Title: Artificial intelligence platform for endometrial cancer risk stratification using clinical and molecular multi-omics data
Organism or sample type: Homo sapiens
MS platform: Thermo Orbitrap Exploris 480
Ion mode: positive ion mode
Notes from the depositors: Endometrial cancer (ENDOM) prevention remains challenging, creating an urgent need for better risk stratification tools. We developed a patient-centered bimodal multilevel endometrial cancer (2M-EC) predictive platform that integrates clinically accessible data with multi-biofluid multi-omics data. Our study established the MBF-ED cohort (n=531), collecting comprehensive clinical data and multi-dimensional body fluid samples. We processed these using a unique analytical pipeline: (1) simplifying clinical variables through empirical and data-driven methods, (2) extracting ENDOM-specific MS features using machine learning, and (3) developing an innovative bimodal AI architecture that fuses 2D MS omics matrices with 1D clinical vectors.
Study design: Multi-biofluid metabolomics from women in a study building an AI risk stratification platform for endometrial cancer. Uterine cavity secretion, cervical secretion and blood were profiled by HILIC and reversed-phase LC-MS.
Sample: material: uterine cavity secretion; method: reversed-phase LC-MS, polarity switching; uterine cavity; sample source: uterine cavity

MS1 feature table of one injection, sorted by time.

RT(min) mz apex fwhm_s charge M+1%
9.16 809.539 3.7e6 3 1 33
9.16 87.624 2.6e6 3 - -
9.16 747.534 2.3e6 3 1 57
9.16 771.582 2.1e6 3 1 50
9.16 451.362 1.8e6 21 - -
9.16 1058.278 1.5e6 4 - -
9.16 779.242 1.4e6 3 3 125
9.16 80.050 9.9e5 8 - -
9.16 408.340 9.3e5 16 - -
9.16 543.399 9.1e5 8 - -
9.16 828.538 8.5e5 11 - -
9.16 514.423 8.3e5 7 - -
9.16 341.266 8.2e5 7 - -
9.18 320.316 9.9e6 3 1 22
9.18 725.525 4.8e6 5 2 62
9.18 601.472 2.9e6 52 - -
9.18 984.731 2.7e6 5 2 125
9.18 73.076 2.3e6 87 - -
9.18 132.145 1.2e6 28 - -
9.18 813.264 1.2e6 3 - -
9.18 118.128 1.1e6 16 - -
9.18 847.955 9.5e5 4 - -
9.18 605.426 8.5e5 28 - -
9.19 395.292 9.1e6 3 1 23
9.19 749.538 9.0e6 3 - -
9.19 90.091 7.5e6 12 - -
9.19 703.507 4.2e6 3 2 62
9.19 727.557 3.7e6 3 1 50
9.19 515.392 3.7e6 4 1 34
9.19 493.408 3.4e6 3 - -
9.19 473.281 2.4e6 3 - -
9.19 783.573 2.1e6 28 - -
9.19 1087.301 1.7e6 3 - -
9.19 696.520 1.4e6 5 - -
9.19 633.175 1.3e6 12 - -
9.19 847.620 1.3e6 5 - -
9.19 380.337 1.1e6 15 - -
9.19 463.342 9.0e5 7 - -
9.19 477.358 9.0e5 11 - -
9.19 421.365 8.4e5 3 - -
9.19 346.269 8.0e5 6 - -
9.19 84.397 7.9e5 22 - -
9.20 508.376 1.2e7 4 1 28
9.20 765.509 3.9e6 3 - -
9.20 82.732 3.8e6 3 - -
9.20 764.900 2.1e6 5 3 74
9.20 730.543 2.0e6 3 3 94
9.20 662.832 1.7e6 3 3 74
9.20 82.843 1.7e6 3 - -
9.20 798.589 1.5e6 3 3 89
9.20 1035.763 1.4e6 3 2 112
9.20 697.189 1.2e6 3 - -
9.20 832.944 9.8e5 5 3 106
9.21 681.494 3.7e6 3 2 81
9.21 619.185 9.9e5 25 - -
9.22 715.867 1.9e6 5 3 103
9.22 1064.785 1.7e6 3 2 105
9.22 319.284 1.5e6 18 - -
9.22 749.889 1.5e6 3 3 82
9.22 856.570 1.3e6 17 1 52
9.22 818.270 1.3e6 5 3 103
9.22 497.343 1.1e6 16 - -
9.22 234.222 9.0e5 3 - -
9.23 466.410 1.0e7 3 1 33
9.23 705.512 9.3e6 3 1 37
9.23 766.575 7.0e6 15 1 46
9.23 683.530 6.0e6 3 1 30
9.23 538.387 5.1e6 4 1 36
9.23 77.840 4.8e6 3 - -
9.23 449.382 4.8e6 3 - -
9.23 659.482 4.6e6 3 2 78
9.23 471.366 3.8e6 3 1 29
9.23 741.584 3.6e6 3 1 54
9.23 1013.751 3.1e6 4 2 120
9.23 784.248 2.3e6 3 - -
9.23 77.952 1.8e6 3 - -
9.23 574.313 1.6e6 3 - -
9.23 681.844 1.4e6 5 3 103
9.23 783.913 9.9e5 5 - -
9.23 866.632 9.6e5 9 - -
9.24 76.076 8.3e6 22 - -
9.24 284.295 5.5e6 3 - -
9.24 309.279 2.2e6 9 - -
9.24 1116.321 9.2e5 5 2 80
9.25 637.468 4.4e6 3 2 61
9.25 313.274 2.6e6 9 - -
9.25 792.591 2.0e6 15 - -
9.25 555.293 2.0e6 4 1 27
9.25 832.566 1.6e6 5 - -
9.25 830.554 1.4e6 13 1 67
9.25 852.293 1.2e6 3 - -
9.25 334.310 8.2e5 3 - -
9.25 786.528 8.0e5 8 - -
9.26 661.486 9.5e6 4 1 34
9.26 72.081 9.0e6 17 - -
9.26 639.504 7.8e6 4 1 39
9.26 72.948 4.7e6 4 - -
9.26 677.457 3.7e6 3 - -
9.26 697.557 3.5e6 3 1 41
9.26 536.407 3.0e6 5 1 29
9.26 73.060 1.9e6 3 - -
9.28 931.651 5.1e6 3 1 49
9.28 294.316 4.8e6 4 1 25
9.28 1081.499 4.2e6 5 1 59
9.28 488.311 3.6e6 4 1 31
9.28 422.384 3.6e6 3 - -
9.28 615.457 2.7e6 4 2 91
9.28 456.405 2.4e6 5 - -
9.28 1042.772 2.3e6 4 2 127
9.28 701.191 1.7e6 4 3 110
9.28 312.326 1.6e6 3 - -
9.28 448.318 1.4e6 3 - -
9.28 84.286 1.3e6 15 - -
9.28 1093.806 1.1e6 3 2 101
9.29 521.420 6.5e6 5 1 39
9.29 405.357 5.6e6 3 - -
9.29 492.345 3.8e6 3 1 28
9.29 628.195 2.6e6 3 - -
9.29 503.409 2.6e6 5 1 35
9.29 427.339 2.2e6 3 - -
9.29 812.543 1.5e6 17 - -
9.29 803.260 1.1e6 3 3 97
9.29 392.292 1.0e6 3 - -
9.29 744.511 9.6e5 3 - -
9.29 83.086 8.6e5 8 - -
9.30 617.460 1.2e7 3 1 36
9.30 785.588 1.2e7 25 1 38
9.30 595.478 1.1e7 3 1 42
9.30 834.600 5.5e6 14 1 56
9.30 633.432 4.5e6 3 - -
9.30 593.442 3.6e6 4 2 57
9.30 653.530 2.7e6 3 - -
9.30 355.070 2.0e6 3 - -
9.30 371.101 1.7e6 3 - -
9.30 360.257 8.7e5 5 - -
9.30 101.116 8.0e5 35 - -
9.31 557.446 2.5e6 38 - -
9.31 581.308 1.7e6 4 - -
9.31 1071.792 1.6e6 4 2 109
9.31 793.593 9.9e5 17 - -
9.31 742.571 9.5e5 4 - -
9.31 87.177 9.3e5 23 - -
9.31 822.606 8.1e5 7 - -
9.32 524.298 8.3e6 4 1 30
9.32 339.289 4.0e6 9 - -
9.32 468.346 2.3e6 3 - -
9.32 571.931 1.8e6 3 - -
9.32 720.539 1.3e6 4 3 154
9.32 546.280 1.0e6 4 - -
9.32 656.458 8.4e5 5 - -
9.33 469.389 5.2e6 5 1 31
9.33 562.423 2.9e6 5 1 44
9.33 433.368 2.5e6 3 1 20
9.33 415.357 1.8e6 5 1 40
9.33 676.234 1.7e6 29 - -
9.33 378.358 1.2e6 3 - -
9.33 731.277 1.0e6 18 - -
9.33 383.313 8.5e5 4 - -
9.34 551.452 1.3e7 3 1 31
9.34 573.433 1.2e7 3 1 32
9.34 72.081 9.1e6 5 - -
9.34 589.405 3.7e6 3 1 31
9.34 361.331 2.0e6 3 - -
9.34 609.505 1.8e6 3 - -
9.34 549.416 1.6e6 3 2 67
9.34 518.359 1.4e6 3 - -
9.35 739.886 1.0e6 3 3 125
9.36 475.298 2.1e6 4 1 35
9.36 723.544 1.3e6 5 - -
9.36 737.560 1.2e6 4 - -
9.36 527.403 1.1e6 4 2 86
9.36 1100.814 1.1e6 4 2 113
9.36 363.172 8.5e5 3 - -
9.37 545.381 2.2e6 3 - -
9.37 101.120 1.9e6 23 - -
9.37 533.347 1.1e6 8 - -
9.37 709.526 1.0e6 3 - -
9.37 592.412 9.7e5 4 - -
9.37 1129.832 9.1e5 5 2 104
9.37 419.234 8.2e5 3 - -
9.39 565.478 1.6e6 3 - -
9.39 772.548 1.2e6 9 - -
9.39 159.149 1.1e6 17 - -
9.40 365.339 1.1e7 4 1 20
9.40 75.055 7.2e6 30 - -
9.40 423.380 2.5e6 4 - -
9.40 992.745 1.6e6 3 - -
9.40 328.321 1.4e6 3 - -
9.40 752.558 1.3e6 8 - -
9.40 286.253 9.9e5 13 - -
9.40 644.377 9.2e5 3 - -
9.41 348.256 3.2e6 3 - -
9.41 375.268 1.3e6 3 - -
9.41 778.579 1.2e6 9 - -
9.41 268.300 9.9e5 3 - -
9.42 820.598 2.7e6 35 1 49
9.42 425.305 2.6e6 4 1 36
9.42 298.256 2.4e6 6 1 28
9.42 948.719 2.0e6 3 - -
9.42 145.134 1.4e6 79 - -
